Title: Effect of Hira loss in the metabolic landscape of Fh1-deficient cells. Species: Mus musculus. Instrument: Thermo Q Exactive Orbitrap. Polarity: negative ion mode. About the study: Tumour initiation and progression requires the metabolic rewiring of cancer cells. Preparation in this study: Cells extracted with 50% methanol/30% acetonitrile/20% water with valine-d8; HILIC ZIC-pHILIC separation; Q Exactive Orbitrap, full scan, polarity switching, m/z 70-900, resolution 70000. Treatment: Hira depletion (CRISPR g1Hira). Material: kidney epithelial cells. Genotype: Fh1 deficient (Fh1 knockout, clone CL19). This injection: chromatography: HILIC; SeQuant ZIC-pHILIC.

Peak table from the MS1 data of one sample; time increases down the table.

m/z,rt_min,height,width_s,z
824.547,1.35,1.1e5,15,-
451.152,1.35,9.7e4,14,-
301.218,1.35,9.4e4,9,-
696.499,1.35,9.1e4,12,-
391.156,1.35,9.0e4,6,-
481.258,1.35,7.7e4,6,-
842.557,1.37,8.9e5,14,1
251.096,1.37,8.4e5,6,-
404.151,1.37,8.1e5,12,1
816.542,1.37,8.1e5,14,1
844.572,1.37,7.7e5,17,1
868.573,1.37,7.4e5,14,1
277.145,1.37,6.8e5,7,1
279.161,1.37,4.3e5,7,-
723.519,1.37,4.3e5,16,-
870.588,1.37,4.3e5,17,1
766.525,1.37,4.1e5,15,1
269.132,1.37,3.8e5,6,1
776.546,1.37,3.7e5,16,1
379.156,1.37,3.4e5,8,1
806.556,1.37,3.2e5,17,1
241.218,1.37,3.1e5,9,-
826.562,1.37,3.1e5,14,1
852.577,1.37,2.6e5,15,1
280.953,1.37,2.4e5,7,-
832.572,1.37,2.4e5,16,-
854.593,1.37,2.3e5,16,1
802.561,1.37,2.3e5,16,1
449.136,1.37,2.0e5,13,-
299.260,1.37,1.9e5,10,-
374.141,1.37,1.9e5,19,-
176.844,1.37,1.5e5,21,-
788.514,1.37,1.5e5,14,1
323.130,1.37,1.3e5,5,-
420.147,1.37,1.2e5,12,-
311.224,1.37,1.0e5,7,-
247.138,1.37,9.7e4,22,-
97.041,1.37,9.6e4,15,-
896.600,1.37,9.6e4,14,-
295.229,1.37,9.4e4,9,-
800.549,1.37,9.3e4,12,-
643.436,1.37,9.1e4,10,-
893.577,1.37,9.0e4,8,-
227.202,1.39,7.8e5,9,1
309.172,1.39,6.4e5,9,1
209.086,1.39,3.9e5,6,-
357.150,1.39,3.1e5,9,-
804.577,1.39,2.9e5,17,1
778.525,1.39,2.7e5,14,1
714.510,1.39,2.5e5,15,-
269.213,1.39,2.3e5,8,-
814.526,1.39,2.2e5,14,-
236.106,1.39,2.1e5,7,-
239.130,1.39,2.1e5,9,-
238.073,1.39,1.7e5,7,-
88.063,1.39,1.6e5,19,-
363.161,1.39,1.6e5,7,-
645.452,1.39,1.5e5,14,-
671.469,1.39,1.5e5,16,-
552.275,1.39,1.5e5,10,-
90.954,1.39,1.4e5,14,-
415.344,1.39,1.4e5,9,-
688.494,1.39,1.2e5,14,-
87.839,1.39,8.2e4,7,-
307.158,1.39,7.9e4,8,-
763.562,1.41,5.4e5,15,-
349.145,1.41,4.6e5,8,1
599.323,1.41,3.9e5,10,1
528.275,1.41,3.3e5,10,1
619.290,1.41,3.1e5,9,-
761.548,1.41,2.9e5,13,1
828.577,1.41,2.8e5,17,1
295.134,1.41,2.3e5,7,-
522.285,1.41,2.1e5,10,-
195.070,1.41,2.0e5,5,-
372.161,1.41,1.9e5,13,-
244.138,1.41,1.8e5,6,-
223.134,1.41,1.4e5,20,-
291.161,1.41,1.3e5,6,-
420.245,1.41,1.3e5,8,-
402.136,1.41,1.3e5,14,-
247.171,1.41,1.3e5,10,-
716.525,1.41,1.2e5,16,-
524.301,1.41,1.2e5,7,-
285.135,1.41,1.0e5,7,-
373.166,1.41,8.5e4,15,-
164.083,1.41,8.0e4,17,-
353.050,1.43,1.0e6,8,1
597.306,1.43,4.8e5,10,1
269.140,1.43,4.5e5,8,-
621.306,1.43,4.4e5,10,1
421.242,1.43,4.3e5,10,1
778.562,1.43,3.4e5,17,1
411.240,1.43,3.3e5,10,1
221.155,1.43,3.1e5,8,-
389.328,1.43,3.1e5,12,-
98.813,1.43,2.9e5,10,-
341.162,1.43,2.3e5,6,-
830.592,1.43,1.8e5,15,-
427.235,1.43,1.6e5,8,-
833.576,1.43,1.2e5,20,-
359.166,1.43,1.2e5,14,-
569.275,1.43,1.2e5,7,-
235.122,1.43,1.1e5,20,-
526.259,1.43,1.0e5,5,-
313.276,1.43,1.0e5,14,-
499.219,1.43,9.4e4,6,-
343.171,1.45,9.5e5,15,1
429.081,1.45,6.8e5,12,1
253.145,1.45,5.6e5,7,-
315.291,1.45,4.9e5,14,1
135.067,1.45,3.1e5,8,-
211.134,1.45,2.8e5,10,-
351.125,1.45,1.7e5,7,-
474.236,1.45,1.6e5,8,-
298.073,1.45,1.5e5,9,-
325.167,1.45,1.4e5,14,-
209.155,1.45,1.4e5,6,-
132.868,1.45,1.3e5,24,-
224.057,1.45,1.3e5,6,-
799.483,1.45,1.2e5,7,-
255.125,1.45,1.2e5,12,-
207.139,1.45,1.1e5,9,-
329.234,1.45,1.0e5,6,-
282.078,1.45,9.9e4,6,-
698.514,1.45,9.3e4,12,-
492.347,1.45,9.1e4,9,-
283.156,1.45,8.3e4,8,-
341.307,1.47,3.0e5,15,-
462.300,1.47,2.4e5,10,-
764.566,1.47,2.4e5,13,-
478.295,1.47,2.1e5,9,-
300.088,1.47,1.8e5,8,-
500.280,1.47,1.8e5,7,-
498.291,1.47,1.4e5,7,-
571.291,1.47,1.4e5,10,-
735.532,1.47,1.3e5,12,-
620.294,1.47,1.2e5,6,-
477.169,1.47,1.1e5,9,-
111.045,1.47,9.8e4,79,-
235.135,1.47,8.3e4,7,-
556.327,1.49,8.9e5,9,1
436.284,1.49,7.9e5,9,1
582.343,1.49,5.2e5,9,1
584.359,1.49,3.6e5,10,1
480.311,1.49,2.6e5,10,-
464.316,1.49,2.3e5,9,-
452.280,1.49,1.9e5,8,-
307.113,1.49,1.9e5,5,-
375.160,1.49,1.8e5,8,-
438.301,1.49,1.4e5,7,-
317.140,1.49,1.3e5,23,-
475.171,1.49,1.2e5,7,-
450.264,1.49,1.0e5,6,-
540.332,1.49,1.0e5,7,-
169.124,1.49,8.0e4,7,-
205.160,1.50,7.8e5,12,1
554.311,1.50,2.5e5,7,-
381.204,1.52,8.5e5,22,1
328.156,1.52,2.9e5,23,1
342.135,1.52,2.6e5,23,-
402.178,1.52,2.4e5,7,-
167.038,1.52,1.9e5,6,-
325.157,1.52,1.8e5,21,-
241.051,1.52,1.5e5,5,-
261.114,1.52,1.3e5,22,-
280.120,1.52,1.0e5,7,-
201.023,1.52,9.4e4,5,-
87.045,1.54,1.0e6,15,-
333.078,1.54,9.1e5,6,-
239.093,1.54,8.9e5,8,1
409.109,1.54,4.0e5,21,-
386.183,1.54,3.4e5,14,-
194.119,1.54,2.0e5,12,-
307.167,1.54,1.9e5,23,-
542.348,1.54,1.8e5,6,-
262.145,1.54,1.4e5,25,-
195.103,1.54,1.3e5,5,-
314.141,1.54,9.9e4,21,-
347.093,1.54,7.7e4,5,-
171.103,1.56,1.0e6,5,-
269.104,1.56,6.0e5,6,-
225.077,1.56,4.7e5,6,-
198.077,1.56,2.2e5,8,-
252.136,1.56,2.1e5,5,-
275.093,1.56,1.6e5,17,-
270.099,1.56,1.6e5,12,-
225.114,1.56,1.3e5,9,-
381.135,1.56,1.2e5,6,-
153.092,1.56,1.1e5,14,-
189.114,1.56,1.0e5,5,-
181.088,1.56,9.8e4,8,-
141.056,1.56,8.9e4,25,-
241.072,1.58,9.5e5,6,-
213.078,1.58,7.1e5,7,-
160.044,1.58,7.0e5,3,-
231.136,1.58,6.6e5,3,-
257.104,1.58,6.6e5,8,-
211.062,1.58,6.5e5,5,-
227.093,1.58,6.2e5,22,-
182.046,1.58,5.4e5,7,-
170.082,1.58,5.3e5,6,-
199.098,1.58,4.5e5,13,-
226.109,1.58,4.3e5,6,-
211.098,1.58,4.2e5,6,-
215.093,1.58,4.1e5,20,-
224.093,1.58,3.9e5,6,-
327.109,1.58,3.5e5,6,-
254.104,1.58,3.4e5,9,-
181.062,1.58,3.3e5,7,-
210.077,1.58,3.3e5,8,-
355.141,1.58,2.9e5,6,-
283.119,1.58,2.7e5,5,-
259.083,1.58,2.6e5,20,-
214.072,1.58,2.5e5,5,-
158.083,1.58,2.4e5,24,-
187.098,1.58,2.1e5,8,-
141.075,1.58,2.0e5,5,-
317.125,1.58,1.9e5,6,-
243.124,1.58,1.9e5,7,-
255.088,1.58,1.9e5,7,-
241.109,1.58,1.9e5,10,-
344.151,1.58,1.7e5,7,-
229.109,1.58,1.6e5,8,-
203.093,1.58,1.6e5,6,-
312.146,1.58,1.6e5,9,-
258.099,1.58,1.6e5,3,-
145.014,1.58,1.5e5,8,-
227.129,1.58,1.5e5,13,-
131.071,1.58,1.4e5,8,-
287.114,1.58,1.4e5,5,-
167.072,1.58,1.4e5,3,-
271.083,1.58,1.4e5,29,-
197.082,1.58,1.4e5,13,-
217.109,1.58,1.2e5,5,-
301.130,1.58,1.1e5,8,-
268.120,1.58,1.0e5,6,-
184.080,1.60,9.6e5,8,-
243.088,1.60,8.3e5,20,-
311.114,1.60,8.2e5,8,-
201.077,1.60,7.7e5,21,-
240.088,1.60,7.2e5,13,-
156.067,1.60,6.4e5,7,-
579.335,1.60,5.3e5,6,-
185.046,1.60,5.1e5,39,-
263.114,1.60,3.6e5,5,-
138.086,1.60,3.6e5,6,-
329.125,1.60,3.1e5,13,-
242.104,1.60,2.8e5,16,-
231.088,1.60,2.4e5,22,-
203.057,1.60,2.2e5,23,-
271.119,1.60,2.1e5,8,-
258.146,1.60,1.8e5,3,-
410.113,1.60,1.8e5,8,-
245.104,1.60,1.7e5,10,-
155.072,1.60,1.7e5,15,-
240.125,1.60,1.7e5,6,-
205.065,1.60,1.7e5,9,-
257.067,1.60,1.6e5,17,-
170.046,1.60,1.5e5,22,-
227.990,1.60,7.8e4,9,-
282.099,1.62,9.0e5,9,1
96.970,1.62,8.6e5,20,-
187.061,1.62,7.2e5,24,-
244.120,1.62,4.4e5,18,-
394.171,1.62,4.2e5,7,-
153.072,1.62,3.8e5,8,-
366.167,1.62,3.7e5,6,-
306.077,1.62,3.5e5,21,-
191.020,1.62,3.2e5,12,-
187.109,1.62,2.8e5,10,-
127.040,1.62,2.3e5,14,-
136.071,1.62,2.0e5,5,-
285.099,1.62,1.8e5,8,-
326.125,1.62,1.8e5,8,-
175.062,1.62,1.6e5,21,-
202.073,1.62,1.5e5,19,-
181.070,1.62,1.4e5,6,-
272.115,1.62,1.2e5,5,-
229.072,1.64,7.2e5,18,-
176.039,1.64,7.0e5,8,-
217.120,1.64,4.5e5,8,-
102.056,1.64,3.5e5,34,-
189.077,1.64,2.6e5,21,-
299.114,1.64,2.1e5,10,-
244.130,1.64,1.9e5,7,-
201.088,1.64,1.6e5,8,-
196.098,1.64,1.4e5,24,-
324.146,1.64,1.3e5,8,-
277.109,1.64,1.2e5,10,-
228.052,1.64,1.1e5,19,-
219.088,1.64,1.1e5,8,-
231.051,1.64,9.6e4,5,-
208.065,1.66,6.3e5,8,-
283.083,1.66,1.9e5,16,-
125.900,1.66,1.7e5,25,-
317.083,1.66,1.3e5,20,-
283.008,1.66,1.2e5,9,-
176.818,1.66,1.0e5,20,-
182.888,1.66,9.3e4,6,-
281.100,1.68,9.8e5,12,-
289.088,1.68,5.2e5,15,1
187.007,1.68,5.0e5,15,-
88.040,1.68,2.9e5,15,-
217.072,1.68,1.5e5,20,-
94.993,1.68,1.5e5,10,-
427.176,1.68,1.4e5,5,-
219.102,1.68,1.3e5,6,-
158.054,1.68,1.1e5,10,-
485.141,1.68,9.8e4,30,-
78.959,1.68,9.1e4,6,-
322.078,1.70,2.7e5,10,-
146.083,1.70,2.0e5,9,-
201.041,1.70,2.0e5,20,-
219.172,1.70,1.8e5,8,-
111.009,1.70,1.6e5,23,-
245.067,1.70,1.5e5,18,-
254.081,1.70,1.4e5,9,-
143.916,1.70,1.3e5,19,-
107.934,1.70,1.0e5,24,-
165.020,1.72,5.0e5,30,-
300.028,1.72,1.6e5,7,-
218.095,1.72,1.6e5,7,-
298.030,1.72,1.5e5,12,-
308.058,1.72,1.4e5,21,-
216.060,1.72,1.4e5,17,-
110.072,1.72,1.2e5,20,-
166.062,1.72,1.0e5,18,-
445.202,1.72,8.3e4,7,-
134.865,1.72,8.1e4,7,-
127.898,1.72,7.7e4,24,-
353.050,1.74,9.1e5,19,1
189.041,1.74,3.1e5,23,-
164.036,1.74,3.0e5,28,-
78.919,1.74,2.1e5,45,-
392.070,1.74,1.9e5,12,-
169.850,1.74,1.7e5,25,-
266.741,1.74,1.3e5,17,-
129.033,1.74,1.2e5,23,-
167.852,1.74,1.2e5,31,-
178.816,1.74,1.1e5,23,-
97.030,1.74,1.0e5,34,-
358.119,1.74,1.0e5,7,-
186.077,1.74,9.4e4,14,-
196.073,1.74,9.3e4,8,-
140.036,1.74,8.5e4,43,-
264.743,1.74,7.8e4,7,-
105.961,1.75,4.0e5,14,-
159.066,1.75,3.9e5,24,-
105.936,1.75,1.9e5,25,-
268.740,1.75,1.5e5,15,-
120.046,1.75,8.8e4,21,-
192.034,1.77,1.6e5,8,-
172.062,1.77,1.4e5,28,-
144.067,1.77,1.4e5,23,-
167.054,1.77,1.3e5,30,-
114.056,1.77,1.0e5,103,-
125.036,1.77,8.3e4,12,-
158.046,1.77,8.1e4,12,-
203.104,1.79,1.7e5,10,-
174.077,1.79,1.2e5,15,-
118.918,1.79,1.1e5,30,-
166.062,1.79,1.0e5,8,-
168.059,1.79,9.1e4,30,-
127.051,1.81,1.4e5,27,-
166.047,1.81,9.3e4,20,-
135.030,1.81,8.4e4,15,-
188.057,1.81,7.9e4,19,-
155.002,1.81,7.9e4,22,-
118.051,1.83,6.6e5,22,-
130.051,1.83,4.6e5,12,-
136.992,1.83,4.5e5,28,-
123.902,1.83,4.2e5,53,-
146.046,1.83,3.8e5,15,-
125.900,1.83,1.3e5,9,-
96.978,1.83,1.2e5,61,-
142.917,1.83,9.8e4,35,-
136.041,1.83,8.7e4,14,-
357.048,1.85,9.7e5,36,1
213.056,1.85,5.9e5,19,1
154.037,1.85,3.8e5,30,-
216.088,1.85,3.0e5,23,1
203.002,1.85,1.1e5,21,-
198.861,1.85,1.1e5,14,-
343.064,1.87,2.1e5,17,-
256.087,1.87,1.3e5,23,-
116.035,1.87,1.0e5,24,-
172.000,1.87,8.8e4,23,-
250.037,1.89,1.4e5,37,-
160.062,1.91,6.7e5,20,1
206.047,1.91,2.5e5,133,-
355.099,1.91,1.3e5,33,-
204.088,1.91,7.5e4,17,-
80.917,1.93,2.4e5,44,-
196.864,1.93,1.2e5,14,-
140.920,1.93,9.1e4,28,-
139.052,1.93,8.0e4,27,-
125.900,1.97,8.4e4,7,-
154.948,1.99,3.7e5,22,-
173.958,1.99,2.2e5,21,-
